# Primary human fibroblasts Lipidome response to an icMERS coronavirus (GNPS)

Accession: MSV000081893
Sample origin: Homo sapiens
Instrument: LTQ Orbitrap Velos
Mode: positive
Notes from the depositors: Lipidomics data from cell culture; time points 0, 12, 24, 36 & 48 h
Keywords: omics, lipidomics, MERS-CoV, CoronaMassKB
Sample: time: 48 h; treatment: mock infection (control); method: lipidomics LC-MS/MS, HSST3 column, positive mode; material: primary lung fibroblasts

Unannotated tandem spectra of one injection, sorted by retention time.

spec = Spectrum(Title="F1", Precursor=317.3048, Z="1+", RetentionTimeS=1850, peak_mz=np.array([93.1061,233.2816,149.1641,261.2578,257.2953,75.0862,203.2083,187.2225,267.3051,217.2214,243.2183,271.2133,165.1852,137.1156]), intensity=np.array([1000,654,436,371,316,153,148,118,106,100,98,94,93,82]))

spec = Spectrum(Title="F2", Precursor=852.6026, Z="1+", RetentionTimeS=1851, peak_mz=np.array([227.1424,199.1107,835.6250,834.5460,765.5889,459.3625]), intensity=np.array([1000,533,417,79,44,41]))

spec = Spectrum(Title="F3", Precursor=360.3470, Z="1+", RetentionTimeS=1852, peak_mz=np.array([191.1057,192.1091,342.2779,304.0800,115.0753,135.0803,297.3318]), intensity=np.array([1000,517,473,123,62,45,45]))

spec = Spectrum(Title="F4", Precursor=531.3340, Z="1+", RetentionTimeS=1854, peak_mz=np.array([475.2583,309.1600,441.2540,419.1954,418.2902,443.2326]), intensity=np.array([1000,132,84,63,45,43]))

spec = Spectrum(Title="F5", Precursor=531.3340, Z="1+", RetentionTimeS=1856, peak_mz=np.array([475.3340,513.5153,512.5736]), intensity=np.array([1000,141,42]))

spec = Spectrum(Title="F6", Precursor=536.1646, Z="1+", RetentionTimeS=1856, peak_mz=np.array([299.0609,281.0503,149.0444,415.0352,344.9750,359.0274,167.0549,223.0627,221.0834,341.0167,239.0940,326.9646]), intensity=np.array([1000,604,497,462,193,153,140,106,92,79,63,49]))

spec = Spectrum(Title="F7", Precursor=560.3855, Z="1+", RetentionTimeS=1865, peak_mz=np.array([543.4482,542.5356,541.5408,473.3641,448.4943,500.5751,502.5075,551.5779,525.4061,501.5196,515.6221,475.2812,499.5287,503.7698]), intensity=np.array([1000,942,555,540,268,231,217,211,179,166,129,121,106,85]))

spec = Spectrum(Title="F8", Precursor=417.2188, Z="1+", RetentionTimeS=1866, peak_mz=np.array([361.2223,363.3071,375.2342,399.4008,319.1260,305.1300]), intensity=np.array([1000,125,103,98,69,45]))

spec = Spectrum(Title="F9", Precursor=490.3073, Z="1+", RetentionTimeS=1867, peak_mz=np.array([472.4106,473.4129,455.3925,434.4102,416.5103]), intensity=np.array([1000,373,102,98,51]))

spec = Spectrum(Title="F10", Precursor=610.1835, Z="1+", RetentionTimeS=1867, peak_mz=np.array([355.0685,285.0087,221.0833,307.1880,526.3611,299.0608,306.1803,149.0443,239.0939,592.4081,281.0502,400.9835,415.0348,418.9941]), intensity=np.array([1000,266,260,257,245,207,202,163,163,121,114,103,100,74]))

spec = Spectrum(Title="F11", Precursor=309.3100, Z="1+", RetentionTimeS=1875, peak_mz=np.array([291.2685,251.3160,123.0658,109.1031,151.1676,225.2138,125.0589,111.0859,211.1738,97.1225,253.2342,183.1551,95.0188,207.1364]), intensity=np.array([1000,185,174,158,142,125,121,119,119,109,108,107,99,87]))

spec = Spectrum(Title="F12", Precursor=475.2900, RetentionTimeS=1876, peak_mz=np.array([419.2485,418.2840,458.3760,417.3148,457.4177]), intensity=np.array([1000,815,294,111,67]))

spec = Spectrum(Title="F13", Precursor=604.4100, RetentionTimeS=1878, peak_mz=np.array([227.1998,228.2033,309.2779,133.0856,95.0854]), intensity=np.array([1000,324,104,45,42]))

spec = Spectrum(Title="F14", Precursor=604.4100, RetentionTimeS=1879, peak_mz=np.array([227.1484,228.1377,309.2921,132.0620,587.4916,586.4979,595.6193,492.5103,499.4228,544.4684]), intensity=np.array([1000,328,234,151,134,126,88,78,48,47]))

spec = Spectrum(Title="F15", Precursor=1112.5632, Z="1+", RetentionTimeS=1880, peak_mz=np.array([309.2929,1094.7156,1063.6259,344.3998,817.3257,919.6250,1095.7446,932.8600,764.8627,988.6761,1084.8821,807.5383,1006.8400,298.9631]), intensity=np.array([1000,971,874,838,733,723,707,642,580,566,523,503,492,488]))

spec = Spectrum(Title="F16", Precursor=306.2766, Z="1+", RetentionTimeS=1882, peak_mz=np.array([306.2761,264.0492,263.0457,252.0491,166.1217,251.0460,250.1790,109.1010,132.0882,288.2687,131.0848]), intensity=np.array([1000,190,66,57,38,18,16,12,11,8,8]))

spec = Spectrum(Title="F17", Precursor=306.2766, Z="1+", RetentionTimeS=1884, peak_mz=np.array([306.2809,288.2877,264.0963,166.1826,250.1824,252.0356,263.1451,289.1847,262.1606,194.1678,251.1081,271.2860,161.0908,222.2279]), intensity=np.array([1000,179,117,41,38,38,36,35,23,21,21,18,17,15]))

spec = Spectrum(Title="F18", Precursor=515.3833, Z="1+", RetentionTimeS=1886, peak_mz=np.array([497.3585,459.3159,498.3651,457.3912,403.3799,473.4643,347.2499,479.5209,427.3240,455.4340,506.6875,480.3918,471.4247,365.3096]), intensity=np.array([1000,469,453,164,113,88,84,83,79,78,73,67,66,65]))

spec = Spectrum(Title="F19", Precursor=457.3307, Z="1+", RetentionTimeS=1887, peak_mz=np.array([331.2081,195.1265,439.3950,401.2822,440.4355]), intensity=np.array([1000,127,90,74,44]))

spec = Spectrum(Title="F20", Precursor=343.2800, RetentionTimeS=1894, peak_mz=np.array([325.3760,231.1176,119.1261,299.3576,149.1459,283.3510,326.3535,287.2079,101.0391,217.2703,243.2321,259.3139]), intensity=np.array([1000,696,313,97,82,73,72,68,61,40,40,40]))

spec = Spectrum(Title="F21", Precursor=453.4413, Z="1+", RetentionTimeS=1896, peak_mz=np.array([435.3527,233.0665,436.3826,397.3238,393.2966,407.4642,379.1801,395.3961,421.3678,327.1871,365.3165,191.1442,417.4088,406.4144]), intensity=np.array([1000,515,309,210,180,117,115,100,91,84,83,76,74,66]))

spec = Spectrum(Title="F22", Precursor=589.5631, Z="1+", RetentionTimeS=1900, peak_mz=np.array([571.5171,306.2914,311.3685,502.5909,572.6011,531.5051,529.5778,477.4754,458.4041,530.3950,557.6299,573.5701,533.4310,553.6891]), intensity=np.array([1000,796,297,262,229,197,175,140,80,74,67,65,64,64]))

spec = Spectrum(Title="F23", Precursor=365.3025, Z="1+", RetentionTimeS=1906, peak_mz=np.array([333.3748,347.3556,297.1742,307.3130,309.3442,123.1037]), intensity=np.array([1000,618,435,148,51,48]))

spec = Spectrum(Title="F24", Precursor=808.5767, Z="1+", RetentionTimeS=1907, peak_mz=np.array([199.1684,227.1996,184.0727]), intensity=np.array([1000,1000,182]))

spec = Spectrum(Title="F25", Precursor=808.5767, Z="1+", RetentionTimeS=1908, peak_mz=np.array([227.1733,199.1073,791.6484,749.6030,790.6957,808.5753,487.3857,459.3906]), intensity=np.array([1000,629,616,155,88,65,60,43]))

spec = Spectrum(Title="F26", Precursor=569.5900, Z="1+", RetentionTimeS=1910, peak_mz=np.array([285.2920,286.2932,284.2957,551.4492,552.5489,509.4812,513.4908]), intensity=np.array([1000,582,552,159,142,58,44]))

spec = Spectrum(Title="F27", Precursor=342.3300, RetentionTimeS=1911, peak_mz=np.array([300.3250,324.3251,282.3148,298.3093,268.2992,97.1011]), intensity=np.array([1000,462,339,110,60,44]))

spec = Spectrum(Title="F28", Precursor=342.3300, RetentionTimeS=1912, peak_mz=np.array([324.3593,300.3501,282.3260,325.2601,298.3097,255.2944]), intensity=np.array([1000,406,141,127,87,69]))

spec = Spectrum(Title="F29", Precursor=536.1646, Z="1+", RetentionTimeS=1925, peak_mz=np.array([299.0609,281.0503,149.0443,415.0352,344.9750,359.0273,167.0549,221.0833,223.0628,341.0169,239.0940,363.3359,326.9639,225.0416]), intensity=np.array([1000,615,532,464,216,165,155,108,97,79,77,61,49,41]))

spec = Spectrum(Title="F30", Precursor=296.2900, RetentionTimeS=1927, peak_mz=np.array([198.2157,111.0670,212.2404,170.1129,278.2731,184.2119,97.0869,125.1225,254.2473,142.0532,167.1394,279.2367,123.1663,71.0933]), intensity=np.array([1000,726,714,677,671,605,569,495,444,195,181,135,126,113]))

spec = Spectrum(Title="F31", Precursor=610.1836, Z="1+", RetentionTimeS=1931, peak_mz=np.array([355.0687,285.0089,221.0835,299.0609,149.0444,239.0940,281.0504,311.2935,400.9834,415.0351,418.9945,344.9753,167.0549,266.9982]), intensity=np.array([1000,375,277,253,204,177,148,141,134,95,88,60,52,49]))

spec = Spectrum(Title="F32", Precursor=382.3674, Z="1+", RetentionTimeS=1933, peak_mz=np.array([354.4112,364.3619,365.3007,326.2710]), intensity=np.array([1000,219,72,45]))

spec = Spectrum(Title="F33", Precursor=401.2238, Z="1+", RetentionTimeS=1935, peak_mz=np.array([345.1768,383.3393,311.3176,346.1324,382.4237,384.3503]), intensity=np.array([1000,283,85,83,78,65]))

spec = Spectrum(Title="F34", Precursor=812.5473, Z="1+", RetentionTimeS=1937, peak_mz=np.array([627.6646,255.2526,725.5980,605.6687,207.9728,714.6666,794.7548,795.7389,171.1577,753.7338,227.2094,645.8116,387.4083]), intensity=np.array([1000,655,517,463,422,179,107,102,92,58,53,40,40]))

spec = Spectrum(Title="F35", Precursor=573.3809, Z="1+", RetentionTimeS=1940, peak_mz=np.array([555.5054,461.2804,515.5042,556.5172,513.3455,537.4156,512.5259,203.1285,554.6927,541.3615,517.3483,202.1403,499.2345,527.4952]), intensity=np.array([1000,410,271,245,218,179,162,162,157,136,132,130,128,101]))

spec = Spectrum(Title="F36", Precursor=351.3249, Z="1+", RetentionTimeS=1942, peak_mz=np.array([351.3210,109.1010,123.1165,95.0854,97.1010,137.1320,113.0595,111.1165,155.1062,151.1476,165.1632,137.0956,309.3151,293.2830]), intensity=np.array([1000,422,373,246,192,180,174,162,160,145,112,95,94,89]))

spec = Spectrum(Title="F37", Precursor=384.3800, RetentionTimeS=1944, peak_mz=np.array([366.3397,367.2972,300.2792,109.0710,348.3418,127.0554,209.1432,110.0786,328.2680]), intensity=np.array([1000,216,164,102,91,71,67,42,40]))

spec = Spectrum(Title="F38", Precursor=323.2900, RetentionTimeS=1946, peak_mz=np.array([305.2655,277.3188,267.2938,179.1435,239.2505,221.2146,165.1825,137.0977,109.1170,197.1059,265.2105,287.3222,193.2218,123.0181]), intensity=np.array([1000,160,111,101,92,88,79,77,69,69,67,63,62,60]))

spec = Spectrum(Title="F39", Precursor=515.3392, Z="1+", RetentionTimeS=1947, peak_mz=np.array([459.2640,441.2541,403.2021,347.1397]), intensity=np.array([1000,320,185,43]))

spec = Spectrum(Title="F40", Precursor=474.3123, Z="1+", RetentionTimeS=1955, peak_mz=np.array([418.3265,457.4191,325.3895,362.2321,417.4780]), intensity=np.array([1000,948,422,79,73]))

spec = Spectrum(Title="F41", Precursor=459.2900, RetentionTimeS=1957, peak_mz=np.array([403.2312,402.2260,441.2530,347.1403]), intensity=np.array([1000,369,86,55]))

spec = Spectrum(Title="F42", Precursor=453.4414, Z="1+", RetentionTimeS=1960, peak_mz=np.array([435.3796,436.4111,393.3034,417.4174,407.3440,369.1924,327.1589,397.3209,421.3855,379.2888,409.2777,239.1677,395.3492,394.3296]), intensity=np.array([1000,209,137,121,114,84,75,74,70,65,57,44,43,43]))

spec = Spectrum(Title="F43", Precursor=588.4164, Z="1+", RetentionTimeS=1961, peak_mz=np.array([570.4767,571.5460,132.1045,553.4752,530.4431,476.4444,569.5345,528.5145,552.5616,503.6729,556.5354,529.2645,425.4006,515.4719]), intensity=np.array([1000,467,404,163,159,120,114,100,99,98,91,77,75,68]))

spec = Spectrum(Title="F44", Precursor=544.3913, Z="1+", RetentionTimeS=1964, peak_mz=np.array([526.4875,457.3317,527.3835,488.4223,525.5268,509.4425,484.3322,487.4399,485.4113,486.4427,508.5030,498.4809,442.4385,355.4088]), intensity=np.array([1000,873,636,479,307,225,192,171,166,164,162,149,144,128]))

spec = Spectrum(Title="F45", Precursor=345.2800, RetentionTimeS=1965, peak_mz=np.array([201.0915,289.0995,243.1371,327.3055,219.0852,149.0509,217.1684,173.1236]), intensity=np.array([1000,263,188,157,150,56,54,47]))

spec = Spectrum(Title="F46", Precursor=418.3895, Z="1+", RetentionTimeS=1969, peak_mz=np.array([131.0363,362.2597,400.4596,113.0530,401.3487,95.0803,191.2196,111.1308,335.3829,383.3078,127.1052,132.1590]), intensity=np.array([1000,521,259,245,177,65,52,50,50,49,44,40]))

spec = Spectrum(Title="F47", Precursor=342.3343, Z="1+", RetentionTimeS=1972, peak_mz=np.array([324.3797,286.3303,285.3214,268.2819,267.2742,314.3695,97.1147,95.1119,325.2780,298.3474,312.3836,81.0708,111.0479,137.1211]), intensity=np.array([1000,455,275,252,157,121,111,95,78,71,55,50,48,42]))

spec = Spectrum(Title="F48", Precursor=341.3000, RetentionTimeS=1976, peak_mz=np.array([285.2805,267.2676,109.1003,97.1278,95.0993,323.3089,123.1347,111.1341,249.2823,137.0974,81.0856,83.1116,285.9545,313.3574]), intensity=np.array([1000,481,197,179,169,156,153,139,132,111,99,82,71,70]))

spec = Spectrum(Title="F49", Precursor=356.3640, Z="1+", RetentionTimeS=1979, peak_mz=np.array([338.3410,295.2990,310.3460,296.3307,286.0098,282.3153,100.0754,310.3112,97.1011]), intensity=np.array([1000,587,207,99,54,54,52,46,40]))

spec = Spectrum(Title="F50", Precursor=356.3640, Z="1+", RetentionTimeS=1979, peak_mz=np.array([338.3655,295.3053,310.3397,339.2472,311.3315]), intensity=np.array([1000,210,127,83,46]))

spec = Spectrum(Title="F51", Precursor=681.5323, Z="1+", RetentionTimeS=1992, peak_mz=np.array([323.2767,397.2968,663.6561]), intensity=np.array([1000,522,121]))

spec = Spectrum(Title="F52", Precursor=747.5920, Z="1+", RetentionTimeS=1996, peak_mz=np.array([407.3472,481.4610,729.6439,463.3681,184.0793,408.3792,649.6393,406.3868,629.7543]), intensity=np.array([1000,312,250,187,174,154,149,121,118]))

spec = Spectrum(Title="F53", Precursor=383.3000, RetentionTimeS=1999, peak_mz=np.array([383.3008,355.3750,354.3715,109.1009,127.1114,365.3202,341.2310,267.8634]), intensity=np.array([1000,126,84,12,12,8,6,5]))

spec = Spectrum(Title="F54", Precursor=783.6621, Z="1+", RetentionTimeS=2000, peak_mz=np.array([184.0726,146.9811,600.5018,185.0764,578.5192,724.4928]), intensity=np.array([1000,236,158,106,81,51]))

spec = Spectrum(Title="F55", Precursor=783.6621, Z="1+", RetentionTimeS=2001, peak_mz=np.array([724.6136,765.6127,723.6932,600.5869,725.5952,184.0058,766.5415,686.7899,747.6130,577.6790]), intensity=np.array([1000,243,153,145,106,103,74,61,61,42]))

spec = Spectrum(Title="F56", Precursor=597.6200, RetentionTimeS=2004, peak_mz=np.array([579.4682,580.5589,299.3067,298.3329,300.3660,537.5741,539.4358,523.4234,541.3204,309.3759,536.5463,538.5885,465.4160,435.4171]), intensity=np.array([1000,542,495,321,274,256,248,182,170,152,125,122,120,118]))

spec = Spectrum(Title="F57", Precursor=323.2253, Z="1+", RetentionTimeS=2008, peak_mz=np.array([305.3027,287.3592,111.1154,265.2635,123.1308,249.3147,239.1881,137.0780,151.1787,267.2635,165.1346,281.3470,207.2021,168.1300]), intensity=np.array([1000,145,144,126,123,120,117,112,100,98,92,76,71,71]))

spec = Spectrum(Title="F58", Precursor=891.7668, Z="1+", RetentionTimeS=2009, peak_mz=np.array([607.4779,873.7020,804.6780,874.6202,833.6229,856.9678,706.5060,867.3972,805.6880,533.3569,831.7566,491.1990,803.7717,847.9835]), intensity=np.array([1000,410,236,143,102,84,81,73,73,66,62,46,45,43]))

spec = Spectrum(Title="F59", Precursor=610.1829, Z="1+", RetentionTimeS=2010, peak_mz=np.array([285.0089,355.0688,299.0609,221.0835,149.0444,239.0941,281.0504,400.9834,344.9752,418.9941,167.0549,266.9982,324.2282,363.3356]), intensity=np.array([1000,823,513,512,506,343,290,260,160,160,140,117,74,71]))

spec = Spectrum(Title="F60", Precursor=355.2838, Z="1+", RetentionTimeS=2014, peak_mz=np.array([299.1632,233.1527,177.0903,285.0089,149.0592,355.2884,95.0853,296.3290,312.3241,109.1010]), intensity=np.array([1000,681,130,121,93,66,49,43,42,42]))

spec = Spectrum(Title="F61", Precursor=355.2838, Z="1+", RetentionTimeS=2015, peak_mz=np.array([243.1265,299.1982,337.3248,131.0273,233.1718,295.3105,113.0357,336.3856,296.3295,338.3499,327.3934,281.2109,267.1086,310.3535]), intensity=np.array([1000,596,395,319,228,121,111,78,76,71,67,66,64,56]))

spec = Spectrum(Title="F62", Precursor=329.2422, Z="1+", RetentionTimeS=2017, peak_mz=np.array([311.2231,253.0132,251.0842,273.2612,298.3487,283.3247,301.3272,312.1752,203.1591,255.2501,135.1634,297.3039,219.2214,269.2489]), intensity=np.array([1000,398,248,241,230,183,155,155,94,94,84,71,69,68]))

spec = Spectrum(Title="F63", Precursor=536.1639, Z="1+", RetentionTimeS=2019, peak_mz=np.array([299.0610,281.0504,149.0444,415.0353,344.9752,167.0550,359.0277,221.0835,223.0629,341.0168,239.0941,326.9651]), intensity=np.array([1000,615,515,462,202,155,143,107,106,82,73,43]))

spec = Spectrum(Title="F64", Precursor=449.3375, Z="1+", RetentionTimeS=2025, peak_mz=np.array([431.4710,391.4438,393.2964,389.3846,413.4862,430.8577,432.4369,403.3794,417.4733,375.3564,392.4439,433.3080]), intensity=np.array([1000,265,235,138,102,83,74,63,57,48,42,42]))

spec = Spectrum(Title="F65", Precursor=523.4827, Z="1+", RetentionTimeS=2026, peak_mz=np.array([523.4888,505.4355,506.4225,465.4564,463.4560,507.1847,487.5244,449.5166,491.5533,467.4014,435.4800,421.3177,365.3671,407.4960]), intensity=np.array([1000,978,455,312,179,135,110,65,62,55,55,51,47,44]))

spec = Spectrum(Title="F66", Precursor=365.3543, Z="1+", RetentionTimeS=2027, peak_mz=np.array([347.2917,329.3784,289.2528,307.3555,277.2874,348.2734,305.2769,123.1331,155.0702,267.2717,165.0909,249.2303,189.1788,309.3776]), intensity=np.array([1000,229,120,110,78,73,71,62,62,57,52,48,46,44]))

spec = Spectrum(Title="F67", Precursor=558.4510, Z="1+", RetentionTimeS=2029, peak_mz=np.array([541.4022,540.4279,500.3687,549.8397,523.4210,498.4767,522.5032,515.4234,502.3790,499.3910,514.5771,496.8977,497.5456,477.2994]), intensity=np.array([1000,938,219,218,155,153,146,129,124,93,89,87,85,58]))

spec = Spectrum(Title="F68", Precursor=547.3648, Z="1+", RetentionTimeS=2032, peak_mz=np.array([233.1489,109.1010,133.0854,487.4129,221.1504,123.1168,488.2804,123.0798,164.9203,193.0860,234.1512,151.1470,95.0855,247.2027]), intensity=np.array([1000,990,830,801,764,757,667,563,497,467,463,462,454,431]))

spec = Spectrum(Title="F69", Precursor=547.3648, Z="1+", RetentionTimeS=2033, peak_mz=np.array([529.5191,530.4592,515.5381,489.5078,528.6627,473.4350,511.4597,512.5003,459.4639,491.3788,501.5747,399.2897,461.9584,538.3193]), intensity=np.array([1000,469,235,202,136,121,90,72,66,66,63,59,58,58]))

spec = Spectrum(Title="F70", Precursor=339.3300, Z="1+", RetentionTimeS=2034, peak_mz=np.array([321.2965,303.2776,279.2675,293.3117,307.3590,109.1263,322.1527,283.3061,265.2448,255.2862,177.1837,251.2383,277.2398,227.1747]), intensity=np.array([1000,256,81,67,61,59,57,56,56,53,52,48,44,44]))

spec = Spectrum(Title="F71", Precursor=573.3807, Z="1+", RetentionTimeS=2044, peak_mz=np.array([555.5227,554.5383,513.3612,556.5630,515.4941,537.5105,529.3976,517.5137,499.4315,541.4840,461.3911,488.4915,514.5568,495.4108]), intensity=np.array([1000,291,225,209,193,159,153,147,121,94,89,85,82,82]))

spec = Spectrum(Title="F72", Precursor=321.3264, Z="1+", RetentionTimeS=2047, peak_mz=np.array([303.3149,265.1595,191.1544,263.1999,219.2739,109.1002,165.2156,209.1804,153.1389,304.2443,181.1967,97.0872]), intensity=np.array([1000,938,72,71,69,57,55,51,48,48,46,44]))

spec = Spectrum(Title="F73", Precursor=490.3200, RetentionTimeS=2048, peak_mz=np.array([378.1900,434.2527,377.1867,490.3138,433.2484,322.1276,321.1246]), intensity=np.array([1000,595,349,146,99,75,53]))

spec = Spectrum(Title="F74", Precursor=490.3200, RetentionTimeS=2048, peak_mz=np.array([434.2919,433.3177,473.3973,378.2511,472.5291]), intensity=np.array([1000,221,209,75,44]))

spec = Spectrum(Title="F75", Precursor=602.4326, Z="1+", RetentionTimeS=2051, peak_mz=np.array([584.5272,515.4888,585.5130,544.4629,270.3318,543.5054,546.4526,492.8959,529.4286,542.5222,567.5184,489.3622,583.1776,517.4147]), intensity=np.array([1000,910,825,268,229,205,185,165,156,134,129,125,113,99]))

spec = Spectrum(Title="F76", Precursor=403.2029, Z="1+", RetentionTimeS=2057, peak_mz=np.array([347.1573,385.3608,329.2731,347.7811]), intensity=np.array([1000,170,56,53]))

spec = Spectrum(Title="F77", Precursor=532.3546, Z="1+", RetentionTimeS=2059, peak_mz=np.array([515.4571,476.3385,514.5276,475.4096,472.4297,473.4970,497.4206,474.4412,513.6851,496.4604,500.4314,447.4486,420.3235,459.4224]), intensity=np.array([1000,871,771,344,287,177,158,156,149,135,126,124,100,80]))

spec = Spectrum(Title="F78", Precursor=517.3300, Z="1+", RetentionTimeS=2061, peak_mz=np.array([405.2084,404.2057,461.2714,349.1457,348.1429,460.2681,403.2021,227.1997,517.3354,347.1399]), intensity=np.array([1000,573,424,172,169,103,86,78,53,53]))

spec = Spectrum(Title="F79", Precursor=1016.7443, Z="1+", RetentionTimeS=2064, peak_mz=np.array([227.1599,999.8960,255.2240,359.3188,271.2150,228.1390]), intensity=np.array([1000,236,139,108,96,42]))

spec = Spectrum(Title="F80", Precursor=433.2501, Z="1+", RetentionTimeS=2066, peak_mz=np.array([98.9839,377.1865,210.9491,208.9522,321.1236,433.2511,123.1164]), intensity=np.array([1000,325,194,150,131,78,41]))

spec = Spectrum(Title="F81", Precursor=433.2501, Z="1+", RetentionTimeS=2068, peak_mz=np.array([377.2921,415.4259,320.9714,322.9996,416.2606]), intensity=np.array([1000,291,255,183,56]))

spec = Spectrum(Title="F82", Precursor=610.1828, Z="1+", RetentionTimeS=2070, peak_mz=np.array([355.0685,285.0088,221.0834,299.0608,149.0443,239.0940,281.0503,400.9832,415.0350,418.9940,344.9751,167.0549]), intensity=np.array([1000,270,242,197,161,156,125,104,93,71,49,44]))

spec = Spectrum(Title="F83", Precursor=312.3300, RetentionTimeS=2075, peak_mz=np.array([240.2171,256.2535,239.1924,294.2511,295.3014]), intensity=np.array([1000,358,309,104,68]))

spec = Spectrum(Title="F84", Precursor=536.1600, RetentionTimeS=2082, peak_mz=np.array([299.0611,281.0505,415.0355,149.0444,359.0277,344.9753,167.0550,104.1068,223.0630,221.0837,503.1057,341.0169,239.0939,240.0991]), intensity=np.array([1000,612,542,426,159,135,120,105,98,90,85,81,52,49]))

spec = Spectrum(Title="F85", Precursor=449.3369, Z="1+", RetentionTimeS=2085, peak_mz=np.array([431.4364,391.3728,393.1603,413.5049,417.4616,432.4847,235.1537,375.3568,403.4863,335.3923,433.2169,373.4275]), intensity=np.array([1000,107,97,79,78,61,57,53,52,49,44,42]))

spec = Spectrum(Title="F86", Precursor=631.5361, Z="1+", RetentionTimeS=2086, peak_mz=np.array([519.5032,476.4680,518.5598,364.3378]), intensity=np.array([1000,171,99,43]))

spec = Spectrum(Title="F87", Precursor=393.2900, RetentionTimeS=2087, peak_mz=np.array([375.3803,281.1497,335.3194,280.1718,148.9918,150.0297,151.0000,113.1027,263.1326,279.1648,114.1223,376.3075,168.0609,167.0342]), intensity=np.array([1000,874,806,689,582,568,384,253,222,187,182,173,117,116]))

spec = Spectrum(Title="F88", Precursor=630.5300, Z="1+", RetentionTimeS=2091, peak_mz=np.array([518.4564,476.4411,519.4351,475.4828,612.5123]), intensity=np.array([1000,124,101,79,44]))

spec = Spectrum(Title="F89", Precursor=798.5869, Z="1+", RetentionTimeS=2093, peak_mz=np.array([184.0726,207.9971,120.9661,591.5322,162.9547,613.5191,566.8107,462.1060,119.1303,98.9339,685.2622,105.9409,273.9270,237.2379]), intensity=np.array([1000,729,153,139,73,66,56,51,49,47,46,45,45,44]))

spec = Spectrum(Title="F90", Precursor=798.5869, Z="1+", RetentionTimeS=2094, peak_mz=np.array([739.5852,780.5997,591.7583,711.6001,207.9485,613.6638,781.6405,740.6643,762.6191,724.6201,710.6903,670.5873,713.4767,755.6409]), intensity=np.array([1000,1000,581,405,360,321,305,301,207,186,172,157,145,142]))

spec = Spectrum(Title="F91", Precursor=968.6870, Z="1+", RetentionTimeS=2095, peak_mz=np.array([227.1374,951.7522,594.2530,950.9445,487.4795]), intensity=np.array([1000,173,139,47,42]))
